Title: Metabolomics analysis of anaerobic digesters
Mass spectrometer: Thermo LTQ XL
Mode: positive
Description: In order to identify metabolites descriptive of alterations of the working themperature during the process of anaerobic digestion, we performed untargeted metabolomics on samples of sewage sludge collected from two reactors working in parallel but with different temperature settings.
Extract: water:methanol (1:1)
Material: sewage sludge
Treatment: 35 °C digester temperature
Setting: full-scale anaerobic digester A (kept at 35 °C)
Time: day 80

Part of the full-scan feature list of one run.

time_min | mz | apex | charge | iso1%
14.71 | 218.996 | 4.5e4 | - | -
14.71 | 474.974 | 4.3e4 | - | -
14.71 | 572.942 | 2.5e4 | - | -
14.71 | 200.042 | 2.3e4 | - | -
14.71 | 260.957 | 1.7e4 | - | -
14.71 | 200.033 | 1.4e4 | - | -
14.71 | 262.042 | 1.3e4 | - | -
14.71 | 153.090 | 1.1e4 | - | -
14.71 | 258.971 | 1.1e4 | - | -
14.71 | 192.544 | 1.0e4 | - | -
14.71 | 207.488 | 8.4e3 | - | -
14.71 | 358.367 | 8.4e3 | - | -
14.73 | 256.964 | 3.1e5 | - | -
14.73 | 165.109 | 2.7e5 | - | -
14.73 | 217.049 | 6.0e4 | - | -
14.73 | 200.028 | 4.1e4 | - | -
14.73 | 182.031 | 3.7e4 | - | -
14.73 | 200.013 | 2.1e4 | - | -
14.73 | 208.557 | 1.4e4 | - | -
14.73 | 86.517 | 1.3e4 | - | -
14.73 | 177.007 | 1.2e4 | - | -
14.73 | 480.279 | 1.2e4 | - | -
14.73 | 286.120 | 9.4e3 | - | -
14.74 | 221.022 | 1.3e4 | - | -
14.74 | 219.012 | 1.2e4 | - | -
14.74 | 228.002 | 9.9e3 | - | -
14.76 | 107.031 | 2.1e4 | - | -
14.76 | 164.123 | 1.1e4 | - | -
14.77 | 222.005 | 6.1e4 | - | -
14.77 | 164.106 | 5.7e4 | - | -
14.79 | 162.989 | 1.3e4 | - | -
14.80 | 81.520 | 2.5e4 | - | -
14.80 | 436.945 | 1.6e4 | - | -
14.80 | 159.015 | 1.5e4 | - | -
14.80 | 302.305 | 1.0e4 | - | -
14.82 | 98.975 | 4.9e4 | - | -
14.82 | 164.120 | 1.4e4 | - | -
14.82 | 286.121 | 9.1e3 | - | -
14.83 | 241.049 | 7.5e4 | - | -
14.83 | 204.015 | 7.5e4 | - | -
14.83 | 183.047 | 3.8e4 | - | -
14.83 | 164.171 | 2.4e4 | - | -
14.83 | 286.483 | 1.8e4 | - | -
14.83 | 114.091 | 1.5e4 | - | -
14.85 | 298.994 | 2.9e4 | - | -
14.85 | 90.526 | 2.0e4 | - | -
14.85 | 303.068 | 1.1e4 | - | -
14.85 | 243.288 | 1.0e4 | - | -
14.86 | 181.981 | 9.9e3 | - | -
14.88 | 146.099 | 1.1e4 | - | -
14.89 | 158.012 | 3.9e5 | - | -
14.89 | 219.037 | 3.8e4 | - | -
14.89 | 256.947 | 2.1e4 | - | -
14.89 | 201.020 | 1.6e4 | - | -
14.89 | 228.493 | 1.1e4 | - | -
14.91 | 177.006 | 1.9e4 | - | -
14.91 | 320.523 | 1.8e4 | - | -
14.91 | 200.034 | 1.3e4 | - | -
14.91 | 288.117 | 1.3e4 | - | -
14.91 | 197.960 | 8.0e3 | - | -
14.94 | 164.113 | 5.6e4 | - | -
14.94 | 81.520 | 2.4e4 | - | -
14.94 | 164.120 | 1.9e4 | - | -
14.94 | 199.180 | 8.9e3 | - | -
14.95 | 166.114 | 1.8e4 | - | -
14.95 | 146.093 | 1.8e4 | - | -
14.95 | 330.897 | 1.3e4 | - | -
14.95 | 307.990 | 8.9e3 | - | -
14.97 | 256.973 | 1.1e5 | - | -
14.97 | 164.106 | 8.9e4 | - | -
14.97 | 200.019 | 7.1e4 | - | -
14.97 | 220.021 | 4.9e4 | - | -
14.97 | 158.986 | 2.9e4 | - | -
14.97 | 219.021 | 1.5e4 | - | -
14.97 | 158.002 | 9.5e3 | - | -
14.98 | 320.978 | 1.7e4 | - | -
14.98 | 150.094 | 1.5e4 | - | -
14.98 | 155.154 | 9.7e3 | - | -
14.99 | 546.399 | 1.4e4 | - | -
15.01 | 358.012 | 3.3e4 | - | -
15.01 | 112.895 | 2.3e4 | - | -
15.01 | 256.952 | 2.3e4 | - | -
15.01 | 77.071 | 1.9e4 | - | -
15.01 | 257.968 | 1.8e4 | - | -
15.01 | 200.105 | 1.6e4 | - | -
15.01 | 355.945 | 1.3e4 | - | -
15.02 | 294.929 | 4.4e4 | - | -
15.02 | 105.042 | 1.9e4 | - | -
15.02 | 325.072 | 1.8e4 | - | -
15.02 | 199.941 | 1.6e4 | - | -
15.02 | 259.060 | 1.6e4 | - | -
15.02 | 147.112 | 1.2e4 | - | -
15.04 | 146.094 | 1.4e4 | - | -
15.05 | 164.099 | 1.7e4 | - | -
15.05 | 222.026 | 1.5e4 | - | -
15.05 | 139.988 | 8.7e3 | - | -
15.07 | 200.018 | 4.1e4 | - | -
15.07 | 200.028 | 3.3e4 | - | -
15.07 | 257.977 | 1.1e4 | - | -
15.08 | 158.012 | 3.7e5 | - | -
15.08 | 202.027 | 2.7e4 | - | -
15.08 | 218.943 | 1.3e4 | - | -
15.08 | 339.971 | 1.2e4 | - | -
15.08 | 200.945 | 1.0e4 | - | -
15.11 | 81.988 | 4.6e4 | - | -
15.11 | 256.949 | 2.1e4 | - | -
15.11 | 200.042 | 1.9e4 | - | -
15.11 | 200.013 | 1.5e4 | - | -
15.11 | 391.284 | 1.2e4 | - | -
15.11 | 288.117 | 7.9e3 | - | -
15.13 | 164.120 | 1.9e4 | - | -
15.13 | 221.022 | 9.1e3 | - | -
15.14 | 208.557 | 1.4e4 | - | -
15.14 | 480.279 | 1.3e4 | - | -
15.14 | 239.106 | 1.2e4 | - | -
15.16 | 153.090 | 2.2e4 | - | -
15.16 | 391.225 | 1.2e4 | - | -
15.17 | 370.295 | 1.5e4 | - | -
15.17 | 223.010 | 1.3e4 | - | -
15.17 | 303.068 | 1.1e4 | - | -
15.17 | 124.086 | 1.1e4 | - | -
15.17 | 164.140 | 9.6e3 | - | -
15.17 | 524.305 | 7.9e3 | - | -
15.19 | 197.955 | 1.7e4 | - | -
15.20 | 141.005 | 2.2e4 | - | -
15.20 | 302.305 | 8.6e3 | - | -
15.22 | 98.975 | 4.2e4 | - | -
15.22 | 267.172 | 9.8e3 | - | -
15.23 | 255.989 | 2.7e4 | - | -
15.23 | 546.399 | 9.4e3 | - | -
15.25 | 104.992 | 2.5e4 | - | -
15.25 | 255.942 | 7.8e3 | - | -
15.26 | 207.159 | 1.1e4 | - | -
15.26 | 164.094 | 8.5e3 | - | -
15.26 | 436.253 | 8.4e3 | - | -
15.28 | 163.132 | 1.1e4 | - | -
15.29 | 180.978 | 1.5e5 | - | -
15.29 | 104.107 | 1.6e4 | - | -
15.29 | 257.977 | 7.6e3 | - | -
15.30 | 165.109 | 2.2e5 | 1 | 5
15.30 | 90.525 | 1.5e4 | - | -
15.30 | 496.956 | 1.3e4 | - | -
15.30 | 139.990 | 1.2e4 | - | -
15.30 | 139.987 | 1.2e4 | - | -
15.30 | 321.130 | 1.2e4 | - | -
15.30 | 355.945 | 1.1e4 | - | -
15.30 | 195.122 | 8.3e3 | - | -
15.32 | 228.494 | 1.1e4 | - | -
15.33 | 183.047 | 2.1e4 | - | -
15.33 | 151.096 | 1.8e4 | - | -
15.33 | 256.954 | 1.5e4 | - | -
15.33 | 185.021 | 1.4e4 | - | -
15.33 | 168.122 | 1.2e4 | - | -
15.33 | 268.103 | 1.0e4 | - | -
15.33 | 356.940 | 1.0e4 | - | -
15.35 | 411.321 | 1.3e4 | - | -
15.35 | 82.026 | 1.2e4 | - | -
15.35 | 232.929 | 1.1e4 | - | -
15.35 | 199.982 | 1.0e4 | - | -
15.35 | 452.917 | 9.6e3 | - | -
15.35 | 212.087 | 9.0e3 | - | -
15.35 | 199.180 | 8.2e3 | - | -
15.36 | 158.984 | 2.7e4 | - | -
15.36 | 256.946 | 1.0e4 | - | -
15.38 | 158.012 | 2.8e5 | - | -
15.38 | 61.047 | 1.4e4 | - | -
15.38 | 201.020 | 8.2e3 | - | -
15.39 | 101.071 | 5.2e4 | - | -
15.39 | 474.975 | 2.4e4 | - | -
15.39 | 96.921 | 1.6e4 | - | -
15.41 | 164.106 | 5.0e4 | - | -
15.41 | 286.119 | 1.8e4 | - | -
15.41 | 164.100 | 1.5e4 | - | -
15.42 | 287.116 | 6.4e4 | - | -
15.42 | 325.071 | 1.4e4 | - | -
15.42 | 256.941 | 9.3e3 | - | -
15.44 | 158.985 | 2.0e4 | - | -
15.44 | 301.984 | 9.5e3 | - | -
15.45 | 436.945 | 1.4e4 | - | -
15.47 | 164.106 | 7.4e4 | - | -
15.47 | 200.018 | 4.5e4 | - | -
15.47 | 178.125 | 2.4e4 | - | -
15.47 | 64.016 | 1.2e4 | - | -
15.47 | 139.991 | 1.1e4 | - | -
15.47 | 239.106 | 1.1e4 | - | -
15.47 | 200.063 | 1.0e4 | - | -
15.47 | 194.558 | 9.4e3 | - | -
15.47 | 83.060 | 9.2e3 | - | -
15.48 | 81.987 | 5.4e4 | - | -
15.48 | 164.079 | 1.6e4 | - | -
15.48 | 202.056 | 1.3e4 | - | -
15.48 | 66.149 | 1.1e4 | - | -
15.48 | 524.305 | 1.0e4 | - | -
15.48 | 159.015 | 1.0e4 | - | -
15.51 | 88.075 | 9.0e4 | - | -
15.51 | 98.975 | 3.2e4 | - | -
15.51 | 59.061 | 2.9e4 | - | -
15.51 | 201.020 | 1.2e4 | - | -
15.51 | 200.009 | 1.0e4 | - | -
15.53 | 195.122 | 8.6e3 | - | -
15.53 | 306.263 | 8.0e3 | - | -
15.54 | 139.990 | 1.4e4 | - | -
15.54 | 146.094 | 1.3e4 | - | -
15.54 | 365.157 | 9.1e3 | - | -
15.56 | 166.114 | 1.3e4 | - | -
15.56 | 112.896 | 1.2e4 | - | -
15.56 | 218.943 | 1.0e4 | - | -
15.56 | 200.034 | 9.3e3 | - | -
15.57 | 90.525 | 1.7e4 | - | -
15.57 | 105.042 | 1.6e4 | - | -
15.57 | 358.367 | 1.0e4 | - | -
15.59 | 158.012 | 3.1e5 | - | -
15.59 | 355.945 | 1.0e4 | - | -
15.60 | 60.057 | 1.6e4 | - | -
15.60 | 232.929 | 1.1e4 | - | -
15.60 | 261.130 | 1.1e4 | - | -
15.60 | 259.060 | 1.0e4 | - | -
15.60 | 277.104 | 9.3e3 | - | -
15.61 | 196.952 | 2.6e5 | - | -
15.61 | 200.019 | 5.0e4 | - | -
15.61 | 200.027 | 4.2e4 | - | -
15.61 | 200.018 | 4.0e4 | - | -
15.61 | 208.990 | 8.6e3 | - | -
15.63 | 158.012 | 2.4e5 | - | -
15.63 | 98.975 | 2.4e4 | - | -
15.63 | 166.112 | 1.0e4 | - | -
15.64 | 287.116 | 5.6e4 | - | -
15.64 | 436.944 | 1.1e4 | - | -
15.64 | 452.918 | 8.0e3 | - | -
15.66 | 200.032 | 1.5e4 | - | -
15.67 | 301.983 | 1.0e4 | - | -
15.70 | 268.097 | 2.1e4 | - | -
15.70 | 65.019 | 1.2e4 | - | -
15.70 | 139.987 | 1.1e4 | - | -
15.70 | 222.026 | 1.0e4 | - | -
15.70 | 420.280 | 9.9e3 | - | -
15.70 | 267.172 | 7.6e3 | - | -
15.72 | 523.302 | 3.7e4 | - | -
15.72 | 356.472 | 1.3e4 | - | -
15.72 | 159.015 | 1.0e4 | - | -
15.72 | 321.131 | 9.9e3 | - | -
15.72 | 72.879 | 8.6e3 | - | -
15.72 | 228.001 | 7.9e3 | - | -
15.72 | 98.965 | 7.6e3 | - | -
15.73 | 391.284 | 1.4e4 | - | -
15.73 | 204.141 | 1.3e4 | - | -
15.73 | 223.005 | 8.2e3 | - | -
15.75 | 98.975 | 3.9e4 | - | -
15.75 | 114.091 | 1.7e4 | - | -
15.75 | 307.488 | 1.4e4 | - | -
15.75 | 480.279 | 1.2e4 | - | -
15.75 | 496.956 | 1.1e4 | - | -
15.75 | 180.994 | 9.1e3 | - | -
15.76 | 287.116 | 7.1e4 | 1 | 12
15.76 | 200.018 | 3.8e4 | - | -
15.76 | 150.094 | 1.2e4 | - | -
15.76 | 301.008 | 1.1e4 | - | -
15.76 | 464.306 | 1.1e4 | - | -
15.76 | 223.009 | 9.5e3 | - | -
15.78 | 117.113 | 2.0e4 | - | -
15.78 | 193.143 | 1.0e4 | - | -
15.78 | 158.000 | 9.8e3 | - | -
15.78 | 258.971 | 8.8e3 | - | -
15.79 | 101.070 | 4.7e4 | - | -
15.79 | 104.992 | 2.2e4 | - | -
15.79 | 109.076 | 8.3e3 | - | -
15.79 | 590.425 | 8.0e3 | - | -
15.81 | 200.042 | 1.7e4 | - | -
15.81 | 163.132 | 7.9e3 | - | -
15.82 | 241.528 | 2.0e4 | - | -
15.82 | 213.934 | 1.7e4 | - | -
15.82 | 391.224 | 1.0e4 | - | -
15.84 | 102.033 | 1.1e4 | - | -
15.84 | 177.006 | 1.1e4 | - | -
15.84 | 98.000 | 9.6e3 | - | -
15.84 | 326.069 | 8.3e3 | - | -
15.85 | 326.067 | 1.5e4 | - | -
15.85 | 256.951 | 1.4e4 | - | -
15.85 | 243.287 | 1.1e4 | - | -
15.85 | 268.103 | 1.0e4 | - | -
15.87 | 158.986 | 2.0e4 | - | -
15.87 | 172.152 | 1.5e4 | - | -
15.87 | 411.321 | 1.1e4 | - | -
15.87 | 306.264 | 8.3e3 | - | -
15.88 | 77.071 | 2.5e4 | - | -
15.88 | 104.107 | 1.4e4 | - | -
15.88 | 191.022 | 1.3e4 | - | -
15.88 | 200.011 | 8.9e3 | - | -
15.88 | 200.034 | 8.1e3 | - | -
15.90 | 124.087 | 1.2e4 | - | -
15.90 | 277.104 | 8.0e3 | - | -
15.91 | 112.895 | 2.3e4 | - | -
15.91 | 218.996 | 1.9e4 | - | -
15.91 | 114.892 | 1.1e4 | - | -
15.91 | 301.983 | 8.4e3 | - | -
15.91 | 218.943 | 7.9e3 | - | -
15.93 | 286.119 | 1.8e4 | - | -
15.93 | 146.095 | 1.2e4 | - | -
15.93 | 260.957 | 1.0e4 | - | -
15.93 | 143.994 | 8.9e3 | - | -
15.93 | 131.162 | 8.7e3 | - | -
15.94 | 81.987 | 4.8e4 | - | -
15.94 | 146.099 | 8.9e3 | - | -
15.96 | 158.996 | 3.9e5 | - | -
15.96 | 139.987 | 9.8e3 | - | -
15.97 | 168.122 | 1.2e4 | - | -
15.99 | 262.041 | 1.0e4 | - | -
15.99 | 202.056 | 8.8e3 | - | -
15.99 | 459.351 | 7.7e3 | - | -
16.00 | 164.117 | 2.1e4 | - | -
16.00 | 223.010 | 9.4e3 | - | -
16.00 | 258.971 | 8.6e3 | - | -
16.02 | 114.091 | 2.0e4 | - | -
16.02 | 166.115 | 9.3e3 | - | -
16.03 | 104.992 | 2.0e4 | - | -
16.03 | 572.942 | 8.6e3 | - | -
16.04 | 200.027 | 3.4e4 | - | -
16.04 | 60.045 | 1.4e4 | - | -
16.06 | 165.109 | 1.9e5 | 1 | 7
16.07 | 124.095 | 1.4e4 | - | -
16.07 | 82.026 | 1.3e4 | - | -
16.07 | 204.141 | 9.3e3 | - | -
16.09 | 306.263 | 1.0e4 | - | -
16.10 | 206.991 | 2.1e4 | - | -
16.10 | 158.984 | 2.0e4 | - | -
16.10 | 157.998 | 8.0e3 | - | -
16.12 | 220.020 | 2.6e4 | - | -
16.13 | 124.086 | 8.4e3 | - | -
16.15 | 326.067 | 1.5e4 | - | -
16.15 | 96.921 | 1.2e4 | - | -
16.15 | 228.001 | 1.0e4 | - | -
16.15 | 194.555 | 7.8e3 | - | -
16.16 | 98.975 | 2.3e4 | - | -
16.16 | 200.042 | 1.6e4 | - | -
16.18 | 146.093 | 1.6e4 | - | -
16.18 | 218.974 | 8.2e3 | - | -
16.18 | 257.967 | 7.9e3 | - | -
16.18 | 228.493 | 7.7e3 | - | -
16.19 | 455.347 | 2.0e4 | - | -
16.19 | 158.985 | 1.6e4 | - | -
16.19 | 286.118 | 1.2e4 | - | -
16.19 | 356.472 | 1.1e4 | - | -
16.19 | 358.367 | 1.1e4 | - | -
16.19 | 546.399 | 1.1e4 | - | -
16.19 | 201.019 | 9.4e3 | - | -
16.21 | 105.042 | 1.8e4 | - | -
16.21 | 90.525 | 1.4e4 | - | -
16.21 | 225.002 | 8.1e3 | - | -
16.21 | 82.970 | 7.7e3 | - | -
16.24 | 104.107 | 1.5e4 | - | -
16.24 | 611.354 | 1.3e4 | - | -
16.25 | 191.022 | 1.4e4 | - | -
16.25 | 256.950 | 1.2e4 | - | -
16.25 | 164.121 | 9.0e3 | - | -
16.25 | 239.105 | 8.3e3 | - | -
16.25 | 122.964 | 7.7e3 | - | -
16.27 | 158.012 | 1.9e5 | - | -
16.27 | 165.109 | 1.6e5 | - | -
16.27 | 80.993 | 1.4e4 | - | -
16.28 | 87.091 | 1.1e5 | - | -
16.28 | 98.975 | 2.8e4 | - | -
16.28 | 69.044 | 7.8e3 | - | -
16.30 | 463.305 | 1.6e4 | - | -
16.30 | 158.987 | 9.6e3 | - | -
16.31 | 288.117 | 9.7e3 | - | -
16.31 | 72.879 | 8.5e3 | - | -
16.33 | 158.996 | 3.0e5 | - | -
16.33 | 267.171 | 1.1e4 | - | -
16.34 | 200.945 | 8.1e3 | - | -
16.34 | 207.159 | 7.8e3 | - | -
16.36 | 320.978 | 8.0e3 | - | -
16.37 | 277.477 | 1.4e4 | - | -
16.37 | 277.104 | 8.5e3 | - | -
16.39 | 200.028 | 2.4e4 | - | -
16.39 | 200.031 | 1.1e4 | - | -
16.40 | 77.071 | 2.2e4 | - | -
16.40 | 200.012 | 1.4e4 | - | -
16.42 | 158.996 | 2.5e5 | - | -
16.42 | 256.953 | 8.7e3 | - | -
16.43 | 243.287 | 1.2e4 | - | -
16.43 | 306.263 | 9.6e3 | - | -
16.45 | 138.938 | 2.3e4 | - | -
16.45 | 242.087 | 1.0e4 | - | -
16.46 | 105.042 | 1.9e4 | - | -
16.48 | 200.019 | 3.1e4 | - | -
16.48 | 146.099 | 1.0e4 | - | -
16.49 | 479.276 | 4.0e4 | - | -
16.49 | 455.349 | 1.5e4 | - | -
16.49 | 370.295 | 1.5e4 | - | -
16.49 | 436.944 | 1.2e4 | - | -
16.49 | 164.140 | 1.2e4 | - | -
16.49 | 168.122 | 1.0e4 | - | -
16.49 | 268.103 | 1.0e4 | - | -
16.49 | 82.026 | 8.3e3 | - | -
16.50 | 286.107 | 1.1e4 | - | -
16.50 | 157.998 | 8.9e3 | - | -
16.52 | 287.116 | 6.4e4 | - | -
16.52 | 104.106 | 1.3e4 | - | -
16.52 | 164.079 | 1.2e4 | - | -
16.55 | 164.106 | 6.2e4 | - | -
